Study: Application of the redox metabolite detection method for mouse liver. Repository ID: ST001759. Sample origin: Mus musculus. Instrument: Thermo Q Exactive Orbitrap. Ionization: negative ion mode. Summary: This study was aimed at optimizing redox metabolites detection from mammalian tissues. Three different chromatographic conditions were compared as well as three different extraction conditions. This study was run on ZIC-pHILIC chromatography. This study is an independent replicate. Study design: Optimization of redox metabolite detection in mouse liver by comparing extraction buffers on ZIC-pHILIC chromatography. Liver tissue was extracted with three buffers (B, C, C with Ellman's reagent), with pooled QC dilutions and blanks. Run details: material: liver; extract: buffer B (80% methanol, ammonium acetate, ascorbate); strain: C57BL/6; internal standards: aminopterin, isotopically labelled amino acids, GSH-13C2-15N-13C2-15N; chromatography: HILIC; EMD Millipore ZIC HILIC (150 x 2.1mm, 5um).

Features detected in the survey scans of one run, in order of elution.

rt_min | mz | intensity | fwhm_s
15.12 | 220.936 | 3.8e4 | 12
15.12 | 83.014 | 2.2e4 | 21
15.12 | 192.920 | 2.1e4 | 53
15.14 | 93.019 | 2.8e4 | 51
15.14 | 140.035 | 2.3e4 | 29
15.14 | 74.025 | 2.3e4 | 6
15.14 | 112.999 | 1.9e4 | 50
15.19 | 105.056 | 1.9e4 | 26
15.22 | 157.051 | 2.7e4 | 42
15.22 | 207.139 | 2.0e4 | 23
15.24 | 141.019 | 2.1e4 | 9
15.24 | 112.961 | 2.0e4 | 14
15.27 | 362.855 | 2.9e4 | 7
15.27 | 344.853 | 2.5e4 | 14
15.29 | 96.977 | 6.1e4 | 24
15.29 | 165.997 | 2.4e4 | 33
15.29 | 223.134 | 2.2e4 | 5
15.32 | 262.908 | 1.2e5 | 322
15.32 | 434.844 | 2.6e4 | 7
15.32 | 94.030 | 1.9e4 | 92
15.32 | 162.093 | 1.9e4 | 17
15.32 | 234.945 | 1.8e4 | 8
15.34 | 111.045 | 2.6e4 | 60
15.34 | 150.938 | 1.9e4 | 6
15.34 | 126.020 | 1.9e4 | 8
15.37 | 123.009 | 2.2e4 | 27
15.39 | 286.060 | 6.0e4 | 5
15.39 | 239.140 | 3.7e4 | 5
15.39 | 191.020 | 2.4e4 | 21
15.39 | 235.954 | 2.2e4 | 11
15.39 | 199.134 | 2.0e4 | 17
15.42 | 133.066 | 2.3e4 | 48
15.47 | 234.158 | 2.6e4 | 18
15.47 | 141.056 | 2.3e4 | 51
15.49 | 346.056 | 5.8e4 | 3
15.49 | 220.147 | 3.6e4 | 5
15.49 | 426.023 | 3.2e4 | 6
15.49 | 179.056 | 2.3e4 | 27
15.49 | 125.097 | 2.1e4 | 84
15.49 | 306.985 | 1.9e4 | 6
15.49 | 162.093 | 1.9e4 | 35
15.52 | 148.962 | 3.2e4 | 74
15.52 | 185.965 | 2.2e4 | 30
15.54 | 147.030 | 6.3e4 | 270
15.54 | 149.061 | 2.2e4 | 21
15.54 | 221.119 | 1.9e4 | 6
15.57 | 224.916 | 2.3e4 | 9
15.57 | 141.019 | 1.9e4 | 6
15.59 | 118.009 | 2.4e4 | 32
15.62 | 288.887 | 2.8e4 | 6
15.62 | 241.145 | 2.7e4 | 8
15.62 | 97.030 | 2.5e4 | 36
15.62 | 163.113 | 2.2e4 | 17
15.62 | 223.077 | 2.1e4 | 4
15.62 | 235.954 | 2.1e4 | 12
15.62 | 207.139 | 2.0e4 | 29
15.62 | 242.221 | 1.9e4 | 6
15.64 | 400.868 | 2.8e4 | 38
15.64 | 255.901 | 1.9e4 | 5
15.64 | 199.134 | 1.9e4 | 11
15.67 | 92.025 | 2.1e4 | 21
15.67 | 392.864 | 1.9e4 | 12
15.69 | 130.087 | 2.4e4 | 60
15.69 | 133.014 | 2.1e4 | 9
15.72 | 144.976 | 2.5e4 | 72
15.74 | 90.028 | 2.1e4 | 54
15.74 | 164.940 | 2.1e4 | 35
15.74 | 234.945 | 2.0e4 | 9
15.74 | 97.030 | 2.0e4 | 23
15.77 | 197.155 | 1.8e4 | 12
15.79 | 96.977 | 5.7e4 | 20
15.79 | 166.958 | 2.5e4 | 38
15.79 | 169.098 | 2.1e4 | 18
15.79 | 360.889 | 1.9e4 | 6
15.84 | 162.958 | 1.0e5 | 133
15.87 | 180.958 | 7.6e4 | 435
15.87 | 125.061 | 2.5e4 | 36
15.87 | 145.087 | 2.3e4 | 39
15.87 | 223.134 | 2.2e4 | 9
15.87 | 235.905 | 1.8e4 | 8
15.87 | 236.105 | 1.8e4 | 3
15.89 | 131.071 | 2.7e4 | 26
15.89 | 123.045 | 1.9e4 | 33
15.92 | 235.954 | 2.0e4 | 14
15.94 | 116.929 | 1.2e5 | 95
15.94 | 143.035 | 3.1e4 | 113
15.94 | 410.837 | 2.2e4 | 15
16.00 | 130.087 | 2.0e4 | 27
16.02 | 288.887 | 3.0e4 | 4
16.05 | 124.040 | 6.5e4 | 363
16.07 | 286.060 | 5.0e4 | 6
16.07 | 74.994 | 4.2e4 | 81
16.07 | 394.851 | 3.6e4 | 8
16.10 | 194.906 | 1.2e5 | 84
16.10 | 96.977 | 5.6e4 | 6
16.10 | 185.009 | 2.9e4 | 8
16.10 | 96.009 | 2.3e4 | 57
16.10 | 105.056 | 2.0e4 | 118
16.12 | 183.103 | 2.9e4 | 45
16.12 | 272.883 | 2.2e4 | 15
